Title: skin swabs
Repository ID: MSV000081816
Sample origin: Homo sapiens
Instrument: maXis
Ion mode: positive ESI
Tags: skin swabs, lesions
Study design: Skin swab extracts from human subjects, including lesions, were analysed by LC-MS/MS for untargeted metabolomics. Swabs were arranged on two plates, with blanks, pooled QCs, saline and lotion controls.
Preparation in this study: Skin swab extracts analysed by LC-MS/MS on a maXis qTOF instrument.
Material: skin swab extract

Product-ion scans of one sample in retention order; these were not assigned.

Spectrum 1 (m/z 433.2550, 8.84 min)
mz <- c(228.119, 229.128, 230.088, 267.069, 206.007, 125.082, 179.001, 195.991, 351.179)
intensity <- c(100, 23, 11, 11, 11, 9, 8, 7, 5)

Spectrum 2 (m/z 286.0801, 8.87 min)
mz <- c(228.119, 142.101, 284.306, 286.077, 201.058, 256.888, 267.194, 229.121, 243.114, 284.279)
intensity <- c(100, 11, 10, 9, 9, 8, 8, 7, 6, 6)

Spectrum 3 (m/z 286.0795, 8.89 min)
mz <- c(228.121, 261.899, 215.890, 284.292, 233.898, 197.091, 229.126, 284.333, 235.281)
intensity <- c(100, 14, 13, 12, 12, 9, 9, 7, 6)

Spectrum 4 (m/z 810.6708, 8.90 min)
mz <- c(145.120, 228.118, 217.179, 289.234, 605.473, 433.344, 146.121, 810.661, 578.472, 793.661, 229.121, 731.962, 808.550, 157.114, 389.221, 457.039, 777.970, 146.144, 118.096, 505.334, 807.545, 649.512, 604.278, 159.097, 577.478, 199.168, 306.034, 273.234, 523.468, 807.595, 467.542, 505.412, 270.958, 434.362, 650.518, 809.035)
intensity <- c(100, 77, 35, 35, 35, 26, 24, 23, 23, 22, 22, 20, 20, 18, 18, 18, 17, 15, 15, 15, 14, 14, 12, 12, 12, 11, 11, 11, 11, 11, 10, 10, 9, 9, 9, 9)

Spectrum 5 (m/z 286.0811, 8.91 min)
mz <- c(228.121, 243.893, 228.149, 228.201)
intensity <- c(100, 21, 12, 8)

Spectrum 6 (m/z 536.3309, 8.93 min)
mz <- c(282.280, 281.289, 299.309, 365.163, 477.294, 283.283, 284.325, 253.039, 300.313, 282.326, 228.116, 270.313, 298.340, 310.108, 407.190, 309.112, 499.460, 113.133, 366.182, 194.082, 408.778, 518.280, 318.806, 151.097, 412.060, 453.365, 482.296, 310.306, 233.164, 254.048, 240.235, 417.366, 355.046, 339.271, 364.792, 379.791)
intensity <- c(100, 34, 32, 19, 18, 16, 15, 13, 12, 9, 8, 8, 8, 8, 7, 7, 7, 7, 6, 6, 5, 5, 5, 5, 5, 5, 5, 4, 4, 4, 4, 4, 4, 4, 4, 4)

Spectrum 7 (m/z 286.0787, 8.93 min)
mz <- c(228.119, 284.303, 229.117, 250.960, 226.102)
intensity <- c(100, 44, 22, 17, 17)

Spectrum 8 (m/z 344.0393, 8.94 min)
mz <- c(228.117, 342.273, 286.981, 241.230)
intensity <- c(100, 35, 24, 23)

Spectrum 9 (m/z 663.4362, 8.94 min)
mz <- c(663.436, 606.473, 605.470, 228.122, 80.949, 291.216, 661.476, 83.085, 607.422, 219.098, 431.288, 233.176, 357.221, 382.322, 243.243, 643.585, 461.339, 483.782, 619.567, 602.528, 229.114, 446.317, 301.300, 607.241, 461.368, 163.097, 391.277, 83.060, 380.736, 365.004, 366.057, 384.330, 633.928, 541.365, 607.476, 369.352)
intensity <- c(100, 48, 44, 44, 41, 33, 30, 28, 23, 22, 21, 20, 20, 19, 17, 17, 16, 16, 16, 16, 15, 15, 15, 15, 14, 14, 14, 13, 13, 13, 13, 13, 13, 12, 12, 12)

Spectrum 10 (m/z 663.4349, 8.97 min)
mz <- c(663.427, 605.474, 383.310, 606.472, 643.585, 439.372, 240.230, 357.225, 461.349, 228.139, 84.045, 107.083, 80.947, 294.243, 531.443, 229.123, 292.229, 607.486, 661.470, 433.331, 496.104, 561.377, 384.322, 406.303, 123.036, 243.120, 368.274, 281.216, 497.208, 661.557, 493.297, 541.037, 473.804, 577.130, 500.330, 183.177)
intensity <- c(100, 93, 34, 22, 21, 19, 18, 17, 16, 15, 14, 14, 13, 13, 13, 12, 12, 12, 11, 11, 11, 10, 10, 10, 9, 9, 9, 8, 8, 7, 7, 7, 6, 5, 4, 4)

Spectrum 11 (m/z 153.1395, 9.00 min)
mz <- c(153.136, 125.084)
intensity <- c(100, 10)

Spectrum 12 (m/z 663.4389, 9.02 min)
mz <- c(605.475, 80.947, 663.435, 228.121, 606.486, 80.960, 498.371, 409.761, 358.205, 115.077, 82.945, 361.386, 291.710, 603.404, 404.383, 373.296, 405.294, 404.190, 516.365, 461.925, 525.358, 546.371, 384.338, 502.312, 407.321, 456.986, 549.231, 602.544, 607.451, 462.756, 604.524, 608.322, 407.925, 485.133, 659.734, 439.381)
intensity <- c(100, 67, 55, 40, 25, 25, 24, 23, 23, 22, 21, 17, 17, 16, 16, 14, 14, 14, 13, 13, 13, 12, 12, 12, 10, 10, 9, 9, 8, 8, 7, 7, 6, 6, 6, 4)

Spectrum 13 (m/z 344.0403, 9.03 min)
mz <- c(228.120, 229.122, 342.243, 301.129, 270.100, 163.909, 263.733)
intensity <- c(100, 14, 14, 13, 12, 11, 7)

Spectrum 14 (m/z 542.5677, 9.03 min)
mz <- c(542.562, 540.548, 539.590, 540.621, 298.354, 209.110, 100.123, 209.021, 101.094, 284.279, 539.538, 296.336, 229.125, 500.270, 517.043, 504.354, 540.353)
intensity <- c(100, 63, 26, 16, 11, 10, 10, 10, 10, 9, 9, 9, 7, 6, 5, 5, 4)

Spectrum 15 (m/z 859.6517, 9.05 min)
mz <- c(261.225, 859.647, 319.257, 320.262, 117.089, 262.224, 227.201, 303.268, 177.126, 435.336, 175.117, 817.532, 815.962, 125.133, 322.881, 286.984, 822.559, 692.868, 832.984, 609.450, 255.267, 419.345, 522.745, 801.594, 815.557, 233.175, 377.294, 626.286, 820.152, 417.253, 466.528, 493.389, 688.089, 228.124, 494.426, 857.537)
intensity <- c(100, 71, 63, 55, 42, 40, 40, 38, 36, 29, 25, 23, 23, 20, 20, 18, 17, 17, 17, 16, 16, 15, 15, 15, 15, 15, 14, 14, 14, 13, 13, 13, 13, 12, 12, 12)

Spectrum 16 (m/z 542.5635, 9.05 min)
mz <- c(542.565, 540.547, 228.119, 539.529, 298.342, 289.213, 539.600, 340.218, 540.589, 417.034, 522.933, 332.022, 539.359, 209.033, 257.227, 219.941, 539.330, 290.278, 497.972, 299.345, 499.797, 506.380, 452.923, 130.907)
intensity <- c(100, 16, 14, 11, 9, 8, 8, 7, 7, 6, 6, 5, 5, 5, 5, 5, 5, 4, 4, 4, 3, 3, 3, 1)

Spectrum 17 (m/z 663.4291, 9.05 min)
mz <- c(228.120, 605.465, 606.467, 661.495, 133.095, 323.152, 455.145, 187.168, 661.436, 116.119, 287.083, 603.438, 357.215, 433.261, 660.909, 536.138, 456.238, 386.979, 522.862, 623.435, 626.976, 216.052, 436.281, 661.787, 443.292, 238.941, 407.290, 481.002, 246.065, 257.255, 564.613, 394.350, 346.036, 138.143, 314.782, 377.214)
intensity <- c(100, 95, 47, 45, 34, 33, 29, 29, 29, 27, 27, 27, 26, 26, 25, 25, 24, 24, 24, 23, 23, 23, 23, 22, 21, 21, 21, 19, 18, 18, 18, 18, 17, 17, 16, 16)

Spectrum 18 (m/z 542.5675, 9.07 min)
mz <- c(542.564, 540.551, 540.589, 539.604, 184.957, 314.077, 290.284, 328.180, 337.110, 524.080, 228.114, 539.526, 202.992, 419.224, 540.358, 445.312)
intensity <- c(100, 25, 22, 16, 9, 8, 8, 7, 5, 5, 5, 5, 5, 4, 4, 4)

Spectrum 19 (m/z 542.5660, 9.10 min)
mz <- c(542.561, 540.541, 539.613, 228.137, 98.073, 490.358, 138.901, 281.829, 299.355, 283.280, 219.004, 243.018, 366.243, 499.269, 364.194, 234.245, 537.696, 410.228, 228.113, 488.103, 497.219, 335.235)
intensity <- c(100, 27, 9, 7, 6, 6, 5, 5, 4, 4, 4, 4, 4, 4, 3, 3, 3, 3, 2, 2, 1, 1)

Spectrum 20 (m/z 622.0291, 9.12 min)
mz <- c(622.024, 564.608, 217.105, 149.024, 566.617, 413.204, 248.933, 228.117, 237.111, 479.001, 368.225, 619.531, 329.189, 413.986, 284.042, 333.943, 413.957, 567.625, 310.296, 605.383, 575.378, 393.984, 566.643, 415.972, 564.340, 265.940, 516.985, 314.917, 231.080, 547.860, 560.506, 561.219, 580.364, 477.975, 563.613, 620.404)
intensity <- c(100, 11, 11, 11, 11, 10, 10, 10, 10, 9, 9, 8, 8, 8, 8, 8, 8, 7, 7, 7, 7, 7, 7, 7, 6, 6, 6, 6, 6, 5, 5, 5, 5, 5, 5, 5)

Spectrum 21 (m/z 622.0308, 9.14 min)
mz <- c(622.026, 250.910, 539.992, 352.940, 227.922, 344.978, 414.119, 455.957, 264.017, 562.580, 620.515, 212.911, 619.422, 269.193, 472.373, 393.962, 212.979, 393.981, 456.008, 331.940, 269.931, 559.521, 414.862, 564.612, 240.179, 502.025, 511.214, 567.650, 477.974, 535.875, 560.014, 475.975, 247.928, 418.976, 620.471, 566.605)
intensity <- c(100, 11, 10, 10, 10, 9, 9, 8, 8, 8, 7, 7, 7, 7, 6, 6, 6, 6, 6, 5, 5, 5, 5, 5, 5, 5, 5, 5, 5, 5, 4, 4, 4, 4, 4, 4)

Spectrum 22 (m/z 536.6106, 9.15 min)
mz <- c(536.610, 282.278, 281.299, 283.289, 330.842, 294.304, 429.283, 535.088, 493.965, 140.011, 361.805, 310.346, 363.786, 408.795, 240.844, 534.579, 274.805, 519.530, 276.792, 433.379, 357.206, 298.341, 299.309, 283.253, 273.783, 284.329, 390.211, 318.793, 411.221, 283.722, 476.242)
intensity <- c(100, 31, 10, 8, 6, 6, 5, 5, 4, 4, 4, 4, 4, 4, 4, 4, 4, 4, 4, 4, 4, 3, 3, 3, 3, 3, 3, 3, 2, 2, 1)

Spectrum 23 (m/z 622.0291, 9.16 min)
mz <- c(622.029, 566.619, 540.008, 620.520, 226.920, 587.227, 567.633, 227.924, 244.870, 297.287, 618.939, 232.194, 414.969, 270.929, 229.921, 277.194, 212.148, 301.948, 228.923, 538.033, 332.955, 413.972, 118.115, 476.019, 206.142, 619.445, 228.120, 289.939, 527.338, 619.529, 329.955, 351.955, 329.013, 363.223, 228.154, 404.085)
intensity <- c(100, 12, 10, 10, 9, 9, 9, 8, 8, 8, 8, 8, 7, 7, 7, 7, 7, 7, 6, 6, 6, 6, 6, 6, 6, 6, 5, 5, 5, 5, 5, 5, 5, 5, 5, 4)

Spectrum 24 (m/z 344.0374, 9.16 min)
mz <- c(228.121, 229.124, 176.037, 140.068, 342.040, 122.938, 305.250, 200.855)
intensity <- c(100, 16, 12, 11, 9, 8, 7, 5)

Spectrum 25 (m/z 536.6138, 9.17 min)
mz <- c(536.609, 282.277, 299.308, 281.290, 283.287, 99.119, 318.780, 175.131, 284.292, 193.103, 285.292, 492.148, 453.787, 534.532, 254.249, 286.076, 518.316, 274.795, 189.120, 472.827, 228.124, 533.988, 423.273, 446.199, 534.595, 530.567, 519.313, 312.320, 477.293, 299.347, 309.101, 258.826, 375.133, 283.962, 444.947)
intensity <- c(100, 28, 8, 6, 6, 4, 4, 4, 4, 4, 4, 4, 4, 4, 3, 3, 3, 3, 3, 3, 3, 3, 3, 2, 2, 2, 2, 2, 2, 2, 2, 2, 2, 1, 1)

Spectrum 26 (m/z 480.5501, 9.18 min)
mz <- c(480.546, 478.535, 228.120, 119.096, 231.133, 439.137, 298.354, 445.137, 226.249, 101.075, 239.055, 478.424, 233.035, 299.350, 451.193, 228.264, 311.936, 478.973, 478.274, 256.117, 277.016, 460.389, 229.122, 292.213, 229.251)
intensity <- c(100, 34, 25, 11, 9, 8, 8, 8, 7, 7, 7, 7, 7, 7, 7, 6, 6, 5, 4, 4, 3, 2, 2, 2, 2)

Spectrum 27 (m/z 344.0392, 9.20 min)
mz <- c(228.119, 226.112, 109.100, 105.032, 234.185, 240.230, 305.986)
intensity <- c(100, 11, 11, 8, 7, 7, 5)

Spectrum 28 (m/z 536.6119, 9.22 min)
mz <- c(536.610, 282.279, 294.314, 299.352, 408.785, 365.158, 281.293, 312.319, 299.311, 366.168, 298.333, 489.717, 534.389, 266.084, 479.010, 492.385, 270.315, 498.809, 534.608, 138.907, 365.115, 214.980, 247.095, 332.915, 491.801, 269.169, 512.838, 471.785, 205.120, 532.213, 439.710, 228.116, 256.127, 223.883, 426.807, 371.124)
intensity <- c(100, 20, 5, 5, 4, 4, 4, 4, 4, 3, 3, 3, 3, 3, 3, 3, 3, 3, 3, 3, 3, 2, 2, 2, 2, 2, 2, 2, 2, 2, 2, 2, 2, 2, 1, 1)

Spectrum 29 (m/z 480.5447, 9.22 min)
mz <- c(480.546, 478.520, 223.062, 201.071, 98.986, 257.309, 206.146, 228.115, 439.008, 418.265, 226.199, 399.793, 363.045, 350.031, 423.025, 440.673, 430.079, 283.155, 82.944)
intensity <- c(100, 14, 9, 9, 8, 8, 8, 7, 7, 7, 6, 6, 5, 5, 5, 4, 4, 4, 3)

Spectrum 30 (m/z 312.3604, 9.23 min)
mz <- c(228.110, 213.099, 252.087, 131.943, 241.163, 240.174, 243.094, 310.306, 268.298)
intensity <- c(100, 75, 72, 67, 63, 56, 42, 29, 26)
